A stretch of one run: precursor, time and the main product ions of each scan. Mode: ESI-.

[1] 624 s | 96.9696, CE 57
BEGIN PEAKS
78.9590(100%);
96.9696(12%)
END PEAKS

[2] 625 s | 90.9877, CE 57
BEGIN PEAKS
52.4139(95%);
53.2190(86%);
67.5568(100%)
END PEAKS

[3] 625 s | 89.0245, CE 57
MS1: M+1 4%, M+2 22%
BEGIN PEAKS
51.6300(6%);
89.0244(100%)
END PEAKS

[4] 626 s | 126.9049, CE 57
BEGIN PEAKS
52.0394(1%);
75.9293(1%);
89.8676(1%);
126.9049(100%)
END PEAKS

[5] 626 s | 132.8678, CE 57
BEGIN PEAKS
71.0136(4%);
112.9765(3%);
115.0026(4%);
132.8678(100%)
END PEAKS

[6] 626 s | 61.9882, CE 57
BEGIN PEAKS
52.9898(1%);
57.9917(1%);
61.9882(100%)
END PEAKS

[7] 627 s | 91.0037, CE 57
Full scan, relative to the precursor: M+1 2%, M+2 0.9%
BEGIN PEAKS
52.6405(86%);
55.1223(91%);
63.7777(88%);
79.0216(100%)
END PEAKS

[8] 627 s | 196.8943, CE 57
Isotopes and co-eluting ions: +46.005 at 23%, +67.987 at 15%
BEGIN PEAKS
56.3012(3%);
56.3303(3%);
69.7183(3%);
78.9590(100%);
152.9044(96%);
165.5264(3%)
END PEAKS

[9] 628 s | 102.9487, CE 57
BEGIN PEAKS
59.1421(41%);
62.0006(38%);
71.8111(50%);
87.8748(44%);
87.9254(100%)
END PEAKS

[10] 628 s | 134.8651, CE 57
BEGIN PEAKS
65.8204(4%);
66.7425(4%);
74.7408(3%);
83.5422(4%);
95.1626(4%);
105.7249(5%);
121.2826(4%);
134.8653(100%)
END PEAKS

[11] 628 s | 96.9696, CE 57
BEGIN PEAKS
78.9590(100%);
96.9696(12%)
END PEAKS

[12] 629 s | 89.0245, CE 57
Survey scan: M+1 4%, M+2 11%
BEGIN PEAKS
61.3026(7%);
89.0244(100%)
END PEAKS

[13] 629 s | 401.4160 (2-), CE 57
BEGIN PEAKS
78.9589(65%);
107.0370(9%);
125.9417(9%);
134.0470(100%);
180.3343(10%);
182.7259(8%);
228.5868(8%);
301.9066(10%);
306.4090(12%);
381.4956(9%);
382.7499(15%)
END PEAKS

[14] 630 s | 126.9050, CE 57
BEGIN PEAKS
61.9841(1%);
126.9049(100%)
END PEAKS

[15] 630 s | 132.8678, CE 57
BEGIN PEAKS
68.5340(3%);
71.0136(4%);
81.1569(3%);
105.3561(4%);
115.0035(4%);
118.4433(3%);
132.8678(100%)
END PEAKS

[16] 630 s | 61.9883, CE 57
BEGIN PEAKS
61.9882(100%)
END PEAKS

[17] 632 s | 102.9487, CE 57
BEGIN PEAKS
66.7852(52%);
87.9254(100%);
89.0056(59%)
END PEAKS

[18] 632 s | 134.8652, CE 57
BEGIN PEAKS
51.4835(3%);
57.7536(3%);
67.8191(3%);
74.9387(4%);
74.9556(3%);
83.4147(3%);
134.8653(100%)
END PEAKS

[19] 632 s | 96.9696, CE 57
BEGIN PEAKS
78.9590(100%);
96.9696(12%)
END PEAKS

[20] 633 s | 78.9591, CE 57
BEGIN PEAKS
62.9642(1%);
78.9590(100%)
END PEAKS

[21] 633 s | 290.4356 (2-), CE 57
BEGIN PEAKS
78.9589(100%);
86.4049(12%);
114.9622(12%);
147.5633(14%);
147.7957(11%);
176.4399(12%);
230.8185(13%);
246.2235(13%);
250.3703(12%);
324.7993(16%)
END PEAKS

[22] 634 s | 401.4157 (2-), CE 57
BEGIN PEAKS
63.3105(5%);
75.8079(6%);
78.9590(67%);
107.0359(10%);
134.0471(100%);
225.5490(6%);
247.1823(6%);
269.7253(6%);
306.4106(10%);
315.4169(8%);
382.7514(19%);
478.7725(7%);
777.6816(6%)
END PEAKS

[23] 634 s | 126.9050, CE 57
BEGIN PEAKS
114.8769(1%);
126.9049(100%)
END PEAKS

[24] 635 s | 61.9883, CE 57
BEGIN PEAKS
61.9882(100%)
END PEAKS

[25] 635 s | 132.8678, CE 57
BEGIN PEAKS
52.6356(3%);
71.0138(4%);
118.4504(4%);
123.7822(3%);
132.8679(100%)
END PEAKS

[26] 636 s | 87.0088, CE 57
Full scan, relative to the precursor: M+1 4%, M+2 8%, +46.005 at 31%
BEGIN PEAKS
77.9828(70%);
87.0083(100%)
END PEAKS

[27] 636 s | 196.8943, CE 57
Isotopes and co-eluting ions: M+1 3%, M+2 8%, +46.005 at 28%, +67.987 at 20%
BEGIN PEAKS
50.0616(3%);
59.9912(3%);
74.0606(2%);
78.9590(100%);
105.9258(2%);
106.0557(3%);
152.9044(80%);
196.8943(7%)
END PEAKS

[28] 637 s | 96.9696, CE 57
BEGIN PEAKS
78.9591(100%);
96.9696(12%)
END PEAKS

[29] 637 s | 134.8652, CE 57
BEGIN PEAKS
53.4532(2%);
60.6217(2%);
72.5029(3%);
110.6324(3%);
134.8653(100%)
END PEAKS

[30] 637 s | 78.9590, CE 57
BEGIN PEAKS
62.9640(1%);
78.9591(100%)
END PEAKS

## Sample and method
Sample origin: Homo sapiens; Rickettsia parkeri
MS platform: Thermo Q Exactive HF hybrid Orbitrap
Strain: A549
Material: A549 cells
Treatment: Rickettsia parkeri infection
Time: 4 days
This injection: genotype: Rickettsia parkeri & human
Title: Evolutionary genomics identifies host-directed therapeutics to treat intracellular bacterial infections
